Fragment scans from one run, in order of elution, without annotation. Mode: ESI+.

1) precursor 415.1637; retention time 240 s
245.0690 100
227.0581 94
263.0800 38
209.0475 34
415.1667 11
246.0715 9
228.0602 9
264.0825 7
153.0225 6
189.0438 6
247.0747 5

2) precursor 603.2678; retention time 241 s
415.1634 100
245.0701 45
263.0802 38
227.0590 36
416.1670 21
417.1676 7
246.0736 6
433.1743 6
228.0606 5
264.0860 4
209.0467 3
281.0893 2
434.1758 2
397.1504 2

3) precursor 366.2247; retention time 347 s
366.2249 100
309.2031 16
291.1922 12

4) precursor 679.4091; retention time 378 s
351.2138 100
385.1905 22
352.2167 21
353.2263 16
367.1801 14
368.1827 5
369.2033 4

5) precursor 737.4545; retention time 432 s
737.4564 100
709.4557 6

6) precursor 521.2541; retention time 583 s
521.2543 100
462.2398 7
493.2591 5
449.2677 4
494.2596 3
492.2194 2
463.2455 2
450.2711 2

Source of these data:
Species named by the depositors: Homo sapiens
Acquired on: maXis
Dataset: Mattress Dust
